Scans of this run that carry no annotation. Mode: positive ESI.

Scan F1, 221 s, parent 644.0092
  m/z (Th)        int
---------------------
  337.1976        203
  340.1553         98
  438.2565         82
  476.8476         94
  480.4960        226
  560.1012        126
  584.7317         78
  596.1678         91
  600.1156        117
  644.0107        999

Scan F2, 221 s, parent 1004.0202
  m/z (Th)        int
---------------------
  228.8379        125
  312.8175        148
  340.1749        130
  374.9115        143
  379.0942        114
  436.9763        135
  677.9962        143
  943.8941        202
  943.9875        999
  944.9911        218

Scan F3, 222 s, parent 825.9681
  m/z (Th)        int
---------------------
  263.8997        164
  281.9079        159
  292.9325        113
  452.9612        116
  479.9807        118
  483.1877        111
  524.9879        118
  565.9702        138
  581.9756        130
  825.9612        999

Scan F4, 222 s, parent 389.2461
  m/z (Th)        int
---------------------
  246.1053         70
  389.2496        999

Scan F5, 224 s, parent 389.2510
  m/z (Th)        int
---------------------
  266.9684         97
  308.2626        191
  314.9048        107
  329.2312         86
  332.2800         40
  387.2181        156
  389.2560        999

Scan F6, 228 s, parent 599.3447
  m/z (Th)        int
---------------------
  197.1293        154
  245.1230        110
  294.1513         74
  298.1767         87
  314.1680        118
  360.1815         87
  413.2600         90
  473.2792        999
  474.2776        326
  572.3367        123

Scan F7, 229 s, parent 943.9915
  m/z (Th)        int
---------------------
  169.1311        170
  318.1238         95
  364.2513        106
  391.1965        104
  456.7506        132
  532.6042        104
  678.2495        112
  828.9271        142
  901.9823        112
  944.0002        999

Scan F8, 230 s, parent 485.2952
  m/z (Th)        int
---------------------
   86.0945        924
  120.0797        659
  132.1013        999
  197.1293        285
  199.1004        387
  280.1699        313
  296.1945        642
  397.2395        894
  398.2435        550
  473.2737        846

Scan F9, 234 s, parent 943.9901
  m/z (Th)        int
---------------------
  173.0771        130
  177.0505         98
  197.1285        105
  216.1252         76
  275.8219         83
  326.2086         79
  500.7201         79
  630.2885         78
  903.0228         79
  943.9957        999

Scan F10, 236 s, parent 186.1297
  m/z (Th)        int
---------------------
   84.9591        204
   97.0630        133
  116.9713        233
  127.0927        178
  145.1111        204
  163.1138        999
  164.1161        281
  169.1225        192
  181.1059        218
  186.1268        651

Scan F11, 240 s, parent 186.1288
  m/z (Th)        int
---------------------
  145.1049        216
  163.1133        999
  181.1239        288
  186.1324        347

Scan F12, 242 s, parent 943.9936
  m/z (Th)        int
---------------------
  102.0589        131
  398.2063        118
  434.8483        118
  473.2828         89
  508.2291         95
  514.1814         95
  648.9510        123
  756.3826         95
  892.6240         98
  943.9871        999

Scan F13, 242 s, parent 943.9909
  m/z (Th)        int
---------------------
  117.0815         87
  312.2179         80
  319.0493         80
  327.2226        123
  398.1120         97
  583.3216        100
  735.1956        119
  782.3367         89
  865.4381         80
  943.9933        999

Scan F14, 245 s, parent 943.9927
  m/z (Th)        int
---------------------
  177.0614         82
  198.0673         68
  229.1129         82
  246.1139        101
  278.1862        114
  367.2735         90
  458.4115        144
  480.4832         82
  789.9748         69
  943.9875        999

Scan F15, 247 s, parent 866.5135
  m/z (Th)        int
---------------------
  217.1349         72
  245.1257         89
  279.1661         61
  360.1918         85
  376.2182        128
  473.2773        999
  474.2793        232
  572.3030         89
  638.3601         66
  764.4347         86

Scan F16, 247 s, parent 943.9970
  m/z (Th)        int
---------------------
  245.1159        276
  285.0668        195
  294.1766        165
  327.2225        143
  358.1085        133
  529.3084        123
  559.2894        121
  600.9269        113
  831.4197        116
  944.0090        999

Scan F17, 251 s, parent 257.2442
  m/z (Th)        int
---------------------
  103.0765        157
  110.1026        163
  117.0845        199
  121.9894        157
  138.8853        104
  142.9474        271
  163.1479        206
  173.1502        225
  251.0806        118
  257.2416        999

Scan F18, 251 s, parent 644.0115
  m/z (Th)        int
---------------------
  164.9244         82
  178.9468         86
  191.0948        110
  230.8963         86
  267.2531         86
  407.7961         67
  474.1953         80
  540.0132        119
  629.2329         71
  644.0094        999

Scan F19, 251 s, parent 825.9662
  m/z (Th)        int
---------------------
  227.9312        162
  239.1067        139
  245.8882        221
  375.1619        162
  434.0008        131
  446.2275        102
  474.2836        185
  693.3511        119
  693.9419        170
  825.9659        999

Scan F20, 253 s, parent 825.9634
  m/z (Th)        int
---------------------
  173.0536        130
  247.0289        139
  263.9025        262
  429.9240        113
  581.9442        205
  582.9417        116
  643.9977        118
  665.9684        118
  768.7926        116
  825.9630        999

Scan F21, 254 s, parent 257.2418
  m/z (Th)        int
---------------------
  101.0571        179
  109.1018        152
  188.0531         49
  197.0980        106
  257.2425        999

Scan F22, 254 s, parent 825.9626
  m/z (Th)        int
---------------------
  106.9654        126
  245.8903        168
  312.9023         99
  408.1205        122
  411.9494        122
  467.9038        153
  571.3782        115
  689.8517        113
  781.9531        113
  825.9703        999

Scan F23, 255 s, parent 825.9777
  m/z (Th)        int
---------------------
  245.8969        722
  247.8973        611
  254.9673        708
  355.8972        999
  391.9332        833
  408.0251        860
  470.9273        735
  471.9162        708
  693.9409        860
  823.0161        860

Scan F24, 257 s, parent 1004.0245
  m/z (Th)        int
---------------------
  125.0577        149
  160.0609        131
  187.0360        183
  206.1105        140
  297.0519         95
  457.1031         90
  789.9935         90
  943.9313        124
  943.9974        999
  944.9973        167

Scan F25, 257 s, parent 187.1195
  m/z (Th)        int
---------------------
  181.9746        152
  187.1200        999

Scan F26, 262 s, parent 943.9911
  m/z (Th)        int
---------------------
   97.0628        133
  179.0621        110
  209.1159         70
  213.1088         79
  484.2644         74
  535.3378         42
  581.9436         43
  823.1574         65
  928.9971         71
  943.9937        999

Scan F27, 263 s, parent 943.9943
  m/z (Th)        int
---------------------
  155.0585         87
  288.1216         66
  475.2963         56
  478.2656         85
  578.6183         80
  607.3834         66
  716.8015         51
  788.8928         51
  941.4568         56
  944.0018        999

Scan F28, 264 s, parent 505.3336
  m/z (Th)        int
---------------------
  159.1148         65
  271.1578         52
  305.9984         68
  374.2422         62
  416.0280         41
  417.1820         51
  425.2231         38
  436.9553         39
  467.0383         64
  505.3332        999

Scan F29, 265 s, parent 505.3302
  m/z (Th)        int
---------------------
  174.0036         84
  199.0739         63
  223.1202         72
  277.0396         93
  358.0559         93
  432.7863         56
  465.0566        114
  489.1703         86
  496.3100         40
  505.3334        999

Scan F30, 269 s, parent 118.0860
  m/z (Th)        int
---------------------
  116.6765         66
  118.0854        999

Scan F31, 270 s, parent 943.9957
  m/z (Th)        int
---------------------
  239.1149         74
  247.0773        109
  290.1503        100
  355.1769         80
  368.1378         74
  494.9374         76
  624.9326         87
  698.6794         76
  797.0180         76
  943.9970        999

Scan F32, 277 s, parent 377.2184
  m/z (Th)        int
---------------------
  185.1197        209
  230.0710        133
  230.1391        124
  319.1935         79
  331.2114        118
  337.2034        139
  339.2114        100
  374.8456         61
  375.2070         67
  377.2203        999

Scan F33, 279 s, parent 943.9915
  m/z (Th)        int
---------------------
  225.1449         68
  292.7792         94
  367.0864         61
  644.0045         47
  645.0076         47
  676.6307        117
  712.9649         62
  874.2857         59
  903.0012         77
  943.9954        999

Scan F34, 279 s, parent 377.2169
  m/z (Th)        int
---------------------
  244.1237         94
  281.0192         52
  297.2647         62
  313.1546        127
  313.1969         75
  317.1803         79
  331.1270         86
  331.2169         45
  341.1293         26
  377.2173        999

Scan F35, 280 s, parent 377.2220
  m/z (Th)        int
---------------------
   97.0629        191
  208.9563        132
  217.1045        185
  275.9209        114
  310.8701        176
  314.7440        114
  331.2206        176
  337.1812        150
  365.2117        141
  377.2177        999

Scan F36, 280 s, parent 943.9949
  m/z (Th)        int
---------------------
  220.8968        999
  254.8876        960
  326.0212        921
  569.2397        568
  659.3063        392
  673.9352        783
  869.1115        490
  884.3201        783
  895.1951        647
  934.9908        783

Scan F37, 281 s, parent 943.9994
  m/z (Th)        int
---------------------
  249.1331        720
  280.9138        749
  375.1682        353
  442.3686        999
  482.1613        397
  510.9533        735
  694.8480        485
  771.3188        778
  780.8708        397
  887.7256        353

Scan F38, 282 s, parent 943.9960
  m/z (Th)        int
---------------------
  162.1372        116
  233.1877        136
  234.1912        155
  240.9563        153
  257.2326        126
  351.3089        116
  423.4043        109
  441.3815        183
  486.1602        118
  943.9938        999

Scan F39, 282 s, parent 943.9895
  m/z (Th)        int
---------------------
  159.0317        250
  255.0896        180
  309.1193        228
  365.1552        191
  423.3676        273
  424.3581        270
  441.3725        538
  599.3475        180
  617.4071        236
  943.9872        999

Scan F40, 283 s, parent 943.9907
  m/z (Th)        int
---------------------
  104.0726        149
  265.1125        147
  381.3670        126
  424.3575        113
  441.3591        108
  475.1325        113
  636.4061        124
  641.2999        101
  782.4799        101
  943.9857        999

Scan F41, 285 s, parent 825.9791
  m/z (Th)        int
---------------------
  245.8880        699
  263.8984        714
  372.7567        699
  406.7755        614
  415.9456        813
  500.9598        614
  561.9260        785
  581.9305        999
  693.9945        742
  695.9381        614

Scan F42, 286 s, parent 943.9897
  m/z (Th)        int
---------------------
  125.0611        153
  155.0673        106
  226.9483        115
  230.1114        169
  263.1404        141
  325.1618        127
  725.3210        125
  881.8831        118
  898.3819         96
  943.9848        999

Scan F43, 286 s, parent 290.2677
  m/z (Th)        int
---------------------
  196.2255        345
  203.1214        363
  207.0172        244
  228.2305        410
  242.2475        999
  250.0621        273
  250.9532        214
  272.2714        333
  288.3017        220

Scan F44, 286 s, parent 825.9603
  m/z (Th)        int
---------------------
  228.9064        138
  245.8877        138
  261.9065        146
  358.8858        179
  439.2249        176
  563.1745        141
  693.9506        146
  773.1185        173
  803.9972        157
  825.9698        999

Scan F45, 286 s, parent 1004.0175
  m/z (Th)        int
---------------------
  342.1067        108
  476.1584         86
  510.9934        131
  612.3126        138
  644.0087         97
  686.3931        104
  776.9402         93
  943.9821        999
  944.0696        102
  944.9980        183

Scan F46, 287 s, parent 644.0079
  m/z (Th)        int
---------------------
  185.0797        156
  280.9857         96
  290.0518        134
  314.9225        166
  369.0294        144
  407.0342        412
  413.1117        102
  425.1873        144
  542.1312         80
  644.0112        999

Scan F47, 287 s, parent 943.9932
  m/z (Th)        int
---------------------
   93.0699        114
  228.9134         72
  435.0212         42
  613.1464        112
  701.0710         76
  805.8405         49
  839.7751         68
  903.0013         48
  939.7764         53
  943.9895        999

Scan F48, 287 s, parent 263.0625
  m/z (Th)        int
---------------------
  164.9340         62
  204.0291         54
  208.1260         37
  234.9920        115
  263.0655        999

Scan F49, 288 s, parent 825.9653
  m/z (Th)        int
---------------------
   99.0437        196
  107.0120        185
  173.0829        168
  339.7740        210
  343.0013        283
  545.9471        168
  632.0333        161
  693.9573        224
  767.0093        196
  825.9641        999

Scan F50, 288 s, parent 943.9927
  m/z (Th)        int
---------------------
  234.8659         72
  277.0347         78
  362.1680         78
  377.8848         70
  379.0161         81
  480.4909         64
  576.9532         83
  651.2770         64
  771.0363         73
  943.9949        999

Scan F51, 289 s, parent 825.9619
  m/z (Th)        int
---------------------
  261.9056        170
  266.8764        230
  270.9355        250
  365.9484        157
  399.9154        174
  470.9354        150
  525.5206        224
  544.6903        154
  693.9603        214
  825.9641        999

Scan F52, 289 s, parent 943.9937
  m/z (Th)        int
---------------------
   99.9461        118
  175.1416        134
  469.0885         85
  526.7606         97
  662.7755         76
  672.1727        118
  831.0168         76
  886.2407        122
  898.0224         99
  943.9866        999

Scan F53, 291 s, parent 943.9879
  m/z (Th)        int
---------------------
  339.9461        158
  347.1663         91
  363.0120        138
  399.2057        100
  506.7261        105
  825.4070        169
  830.9114        180
  918.0033        147
  933.4420        102
  943.9878        999

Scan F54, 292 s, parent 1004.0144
  m/z (Th)        int
---------------------
  155.0728        162
  327.1852        132
  510.4926        125
  556.8157        112
  580.7947        132
  943.8497        209
  943.9973        999
  944.9850        344
  945.9055        125
 1000.4798        125

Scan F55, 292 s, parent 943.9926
  m/z (Th)        int
---------------------
  277.1754        132
  316.0762         85
  332.8800         87
  352.2244         80
  400.0043         68
  424.8509         80
  491.1175        145
  584.3174         83
  940.3140         70
  943.9998        999

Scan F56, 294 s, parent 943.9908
  m/z (Th)        int
---------------------
  155.0690         81
  277.1314         96
  305.0762         85
  395.1237         90
  421.3397        119
  523.9560         88
  630.3066         78
  804.9229        108
  875.9521        110
  943.9869        999

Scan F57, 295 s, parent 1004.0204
  m/z (Th)        int
---------------------
  194.1215        197
  208.0353        249
  298.1139        200
  304.8320        142
  681.4354        139
  937.5779        155
  943.8879        145
  943.9324        230
  943.9920        999
  945.0023        391

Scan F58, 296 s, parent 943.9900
  m/z (Th)        int
---------------------
  298.1274        127
  475.9900         71
  666.7009         71
  728.8500         92
  788.3831         56
  858.9203         48
  926.9924         48
  943.9943        999

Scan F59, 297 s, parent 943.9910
  m/z (Th)        int
---------------------
  284.0167         97
  329.3161        106
  387.0901        126
  445.1869        150
  458.3617         62
  555.0749         57
  677.9550         99
  748.3171         60
  787.8473         82
  943.9963        999

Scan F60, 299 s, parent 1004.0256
  m/z (Th)        int
---------------------
  209.0889        102
  286.1337        135
  356.1469         96
  451.8188         90
  535.6656         98
  943.8918        166
  943.9938        999
  944.9387         96
  944.9987        332
  946.9290         86

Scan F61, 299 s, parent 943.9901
  m/z (Th)        int
---------------------
  345.1343         69
  353.6566         26
  432.0943         52
  455.1884         37
  596.2477         84
  722.1763         54
  887.5097        131
  943.9896        999

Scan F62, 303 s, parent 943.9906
  m/z (Th)        int
---------------------
  221.9451         85
  234.9505        122
  311.1618         76
  359.1579         98
  443.3695         91
  451.1732         98
  556.9962        109
  605.9976         74
  614.1409         60
  943.9983        999

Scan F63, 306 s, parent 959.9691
  m/z (Th)        int
---------------------
  337.2698        148
  358.9407        152
  466.8906        265
  510.8396        176
  545.8379        231
  602.0211        169
  940.9950        155
  957.8577        145
  957.9900        238
  959.9620        999

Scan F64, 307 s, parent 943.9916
  m/z (Th)        int
---------------------
  216.9435        100
  308.7961         72
  357.1196         68
  394.2877         65
  423.1652         55
  430.8739         94
  455.1726         50
  678.9560         88
  855.2337         65
  943.9901        999

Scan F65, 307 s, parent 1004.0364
  m/z (Th)        int
---------------------
  298.0968        250
  332.1117        225
  475.1504        225
  504.0719        289
  506.9818        269
  554.9894        225
  851.1414        250
  943.9963        999
  944.9359        220
  945.0082        612

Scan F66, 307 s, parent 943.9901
  m/z (Th)        int
---------------------
  174.0821        169
  313.1719        142
  340.9868        192
  543.0640        149
  545.3385        108
  565.9724        115
  645.3436        189
  745.5989        108
  863.9053         98
  943.9764        999

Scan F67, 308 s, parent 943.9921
  m/z (Th)        int
---------------------
  422.8679        125
  449.1314         96
  452.7984         80
  549.8113        107
  584.9447        170
  649.6266         48
  804.9544        144
  811.2850         53
  843.9587         61
  944.0055        999

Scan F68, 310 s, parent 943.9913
  m/z (Th)        int
---------------------
  150.9954        121
  173.0735        105
  308.9697        114
  398.2913         82
  498.8835         96
  597.2244         84
  755.8122         71
  774.6435         87
  909.1602         71
  943.9956        999

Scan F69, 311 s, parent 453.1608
  m/z (Th)        int
---------------------
   99.9689        830
  197.0855        661
  270.9101        880
  335.1443        999
  374.1988        897
  415.2600        830
  451.2463        440

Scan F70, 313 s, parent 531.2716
  m/z (Th)        int
---------------------
  119.0842        999
  120.0894         76
  133.0643        103
  235.1447         58
  261.1137         43
  263.1272        218
  264.1280         52
  307.1166         50
  397.2004         86
  531.2714        229

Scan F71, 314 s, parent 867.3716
  m/z (Th)        int
---------------------
  205.0462         19
  251.0436         15
  319.1783         22
  437.1860         31
  452.8738         16
  453.1021         16
  453.1669        999
  454.1696        349
  455.1738        125
  456.1662         19

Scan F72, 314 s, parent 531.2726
  m/z (Th)        int
---------------------
  118.0869        108
  119.0844        999
  130.0455         81
  263.1221        160
  275.9988         81
  307.1310        152
  342.8943         75
  397.1960         96
  412.1836        118
  531.2764        424

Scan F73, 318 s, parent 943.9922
  m/z (Th)        int
---------------------
  214.9517        100
  249.1391        161
  298.1286         98
  324.3534        129
  455.2554         96
  471.0280         94
  505.2219         94
  548.9415        107
  594.8723         89
  943.9948        999

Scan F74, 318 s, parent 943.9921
  m/z (Th)        int
---------------------
  223.1046        109
  245.0730        115
  310.1181        106
  415.0998        112
  437.0226         79
  437.1840        176
  525.4774         91
  809.5630        100
  845.9918         97
  943.9926        999

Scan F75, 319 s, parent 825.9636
  m/z (Th)        int
---------------------
  228.8694        123
  228.9091         97
  245.8992        104
  254.9321        148
  340.8539         80
  411.0756        106
  413.2737         93
  551.5199         85
  582.9252        123
  825.9602        999

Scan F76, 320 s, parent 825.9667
  m/z (Th)        int
---------------------
  207.1386         76
  243.9098         76
  247.8886         70
  247.9351         80
  310.8922         76
  336.8709         76
  581.9280         87
  661.3648         69
  822.0172         87
  825.9625        999

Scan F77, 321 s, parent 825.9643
  m/z (Th)        int
---------------------
  245.8930        179
  245.9444        116
  254.9258        193
  299.9242        149
  336.8925        119
  344.9337        135
  582.9343        196
  583.9282        135
  783.0475        102
  825.9625        999

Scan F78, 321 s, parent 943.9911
  m/z (Th)        int
---------------------
  244.0242        103
  331.2203         90
  387.1988        101
  391.4734        147
  475.3427        114
  684.2535        103
  733.0422        114
  863.0312         73
  881.3383         66
  943.9877        999

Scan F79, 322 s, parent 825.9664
  m/z (Th)        int
---------------------
  229.9179        218
  244.0591        147
  245.9007        184
  485.2920        147
  531.9278        165
  610.9702        141
  673.9360        187
  694.9600        144
  695.9713        141
  825.9635        999

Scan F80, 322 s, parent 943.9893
  m/z (Th)        int
---------------------
  323.1917         76
  398.9533         99
  591.0999        107
  742.9953         78
  746.4072        107
  887.5672         92
  899.6606        114
  899.7701         95
  902.9904         85
  943.9916        999

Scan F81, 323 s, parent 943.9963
  m/z (Th)        int
---------------------
  155.0650         84
  263.0120        114
  270.9059         81
  385.8074         72
  657.0262         76
  841.9012         62
  864.9446         77
  885.9925        121
  918.0129         89
  944.0005        999

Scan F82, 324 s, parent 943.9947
  m/z (Th)        int
---------------------
  164.9229         79
  176.8916         59
  195.0021        104
  255.0482         54
  561.1539         47
  753.8261         51
  847.0326         51
  906.0227         56
  918.9044         51
  943.9893        999

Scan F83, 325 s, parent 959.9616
  m/z (Th)        int
---------------------
  271.0748        552
  300.9388        999
  312.1395        626
  478.7371        403
  493.2641        746
  612.9973        626
  699.1146        567
  862.5378        313
  897.6866        358
  957.9872        373

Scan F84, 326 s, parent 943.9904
  m/z (Th)        int
---------------------
  239.0405        160
  244.1214        117
  328.9280        122
  381.0933        114
  509.4240        134
  581.8396        163
  729.0235        128
  738.7855        134
  905.5073        117
  943.9929        999

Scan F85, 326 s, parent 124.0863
  m/z (Th)        int
---------------------
  119.8844        170
  124.0829        999

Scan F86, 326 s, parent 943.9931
  m/z (Th)        int
---------------------
  209.0220        102
  250.1320         72
  393.1642         70
  419.1719        100
  425.1956         91
  560.8411         95
  609.0093        106
  794.9258         78
  905.3550         72
  943.9929        999

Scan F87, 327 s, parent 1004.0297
  m/z (Th)        int
---------------------
  355.9614        213
  413.2573        168
  426.2070        196
  447.1386        196
  456.1418        275
  523.3261        165
  587.2379        189
  943.9897        999
  944.9838        258
  945.0396        175

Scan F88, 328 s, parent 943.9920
  m/z (Th)        int
---------------------
  276.1266         52
  311.9319         69
  580.2511         50
  732.8948         47
  856.6767         57
  857.5284         55
  887.9011         52
  922.9958         55
  940.4712         35
  943.9984        999

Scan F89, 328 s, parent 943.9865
  m/z (Th)        int
---------------------
  386.0602         69
  476.2023         59
  556.8725         94
  587.0407        103
  603.9733         27
  697.0074        142
  892.8047         88
  910.9846         27
  922.4290         71
  943.9849        999

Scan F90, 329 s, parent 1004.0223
  m/z (Th)        int
---------------------
  169.0974        241
  359.1440        271
  387.2048        290
  429.2343        275
  474.1133        249
  486.2871        264
  588.2590        357
  853.3929        267
  943.9945        999
  944.9992        249

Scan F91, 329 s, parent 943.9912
  m/z (Th)        int
---------------------
  234.8265        807
  278.1900        557
  311.1843        692
  356.9982        672
  555.2052        768
  598.8555        999
  747.0093        999
  759.6182        692
  804.0942        461
  828.8639        480

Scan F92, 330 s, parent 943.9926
  m/z (Th)        int
---------------------
  403.2070         69
  482.7572         55
  633.3217         92
  657.2572         73
  660.3144         47
  669.1401         49
  901.0798        110
  943.9885        999

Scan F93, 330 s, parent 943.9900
  m/z (Th)        int
---------------------
  295.1391        728
  335.0623        627
  384.7679        542
  404.0247        542
  415.1167        711
  617.0645        627
  682.3436        999
  686.9289        864
  821.0337        609
  940.4117        525

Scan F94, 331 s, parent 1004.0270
  m/z (Th)        int
---------------------
  239.1013        207
  375.1303        254
  385.2124        224
  457.2016        300
  475.1684        195
  566.0331        224
  672.3603        267
  944.0004        999
  945.0168        423
  945.9768        254

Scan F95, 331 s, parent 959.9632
  m/z (Th)        int
---------------------
  273.9934        238
  285.0148        167
  325.8181        149
  343.9830        178
  677.9918        245
  825.9531        152
  856.6228        160
  898.8005        204
  958.0005        431
  959.9648        999

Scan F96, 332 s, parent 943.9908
  m/z (Th)        int
---------------------
  346.8942        111
  372.8710        161
  483.1767         97
  558.8346        111
  574.1861        178
  591.1813        161
  634.5163        134
  738.8839         95
  942.4738        181
  943.9938        999

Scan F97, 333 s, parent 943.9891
  m/z (Th)        int
---------------------
  367.8542        102
  380.1082         68
  762.0821         56
  801.3312         40
  814.0364         64
  845.3654         48
  865.2732         76
  906.8319         62
  920.9755        136
  943.9958        999

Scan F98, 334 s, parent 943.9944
  m/z (Th)        int
---------------------
  191.0560        174
  424.1198        156
  444.0725        131
  496.8741        163
  524.0905        128
  543.1122        110
  641.9528         99
  712.8852        106
  794.8318         92
  943.9935        999

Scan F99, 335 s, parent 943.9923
  m/z (Th)        int
---------------------
  276.1320        153
  346.7532         89
  371.1548         99
  418.8074         94
  424.4606        117
  452.8628         94
  748.7692         94
  785.0491        127
  821.0031        114
  943.9948        999

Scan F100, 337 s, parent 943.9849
  m/z (Th)        int
---------------------
  169.1360        168
  222.8715        100
  257.0444         90
  279.1670        123
  311.1354         74
  701.3326        131
  719.4982         90
  877.8401         80
  922.0673        103
  943.9971        999

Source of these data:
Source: Staphylococcus aureus
Instrument: maXis
Sample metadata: extract: ethyl acetate/methanol 50/50, SPE Oasis HLB; clinical group: atopic dermatitis; material: bacterial isolate extract
Data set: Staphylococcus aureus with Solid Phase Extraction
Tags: metabolomics, LC-MS
